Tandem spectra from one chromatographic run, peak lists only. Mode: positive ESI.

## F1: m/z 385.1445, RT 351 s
367.141 9999
261.174 2960
369.017 2908
305.198 2883
368.137 2857
383.188 2474
227.056 2424
314.839 2373
269.181 2348
303.824 2296
290.829 2270
375.033 2245
287.195 2169
364.413 2169

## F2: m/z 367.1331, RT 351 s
287.185 9999
101.057 5175
305.199 3816
279.190 3684
260.166 3508
365.138 2983
337.239 2851
346.173 2807
347.109 2544
259.092 2456
270.184 2412
183.130 2280
204.997 2280
278.176 2192

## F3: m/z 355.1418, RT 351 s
338.861 9999
116.070 8236
252.867 7677
308.901 7677
353.201 6878
137.058 6796
328.201 6638
155.102 6398
249.058 6158
286.883 5757
247.087 5438
289.103 4399
336.903 3439
335.194 3199

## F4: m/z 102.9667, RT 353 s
88.024 9999
84.958 5434
102.966 3008
97.026 2790
85.027 543

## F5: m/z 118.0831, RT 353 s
118.086 9999
100.024 2101
108.971 2012

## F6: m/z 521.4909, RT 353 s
507.500 9999
516.509 3247
506.833 3034
519.318 2544
518.309 2350
240.156 2136
404.494 2073
429.281 2030
459.242 1987
490.806 1944
487.341 1922
501.086 1774
292.858 1752
401.211 1709

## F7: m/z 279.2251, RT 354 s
95.083 9999
243.209 6131
81.068 6066
137.130 4646
271.069 3356
277.159 3259
123.122 3162
161.124 3162
107.086 3098
109.105 3001
173.137 2775
151.143 2517
227.949 2420
262.999 2323

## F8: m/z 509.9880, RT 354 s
507.500 9999
337.270 2597
351.197 2402
498.494 2344
209.116 2246
437.105 2226
251.239 2168
227.196 2148
149.096 2012
99.040 1953
235.113 1914
473.770 1797
325.118 1777
503.283 1777

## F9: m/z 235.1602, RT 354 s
166.929 9999
211.956 8898
198.928 6238
206.029 6054
179.106 5596
210.893 5321
153.998 2660

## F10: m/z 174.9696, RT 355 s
174.971 9999
173.465 2168
109.098 1148
88.569 459

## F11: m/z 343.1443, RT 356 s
163.074 9999
105.034 4782
248.929 1599
253.889 1554
341.192 1285
318.225 1271
243.846 1196
327.195 1181
245.058 1151
316.946 1106
341.334 1106
165.083 1076
325.253 942
341.269 912

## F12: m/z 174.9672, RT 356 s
130.035 9999
132.034 4497
121.319 1799

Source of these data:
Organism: Homo sapiens
Instrument: maXis
Extract: ethanol-water 1:1
Method: C18 reverse phase, ESI positive, maXis
Clinical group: healthy
Material: facial skin swab
Project: Shiseido skin samples
Tags: skin, beauty products
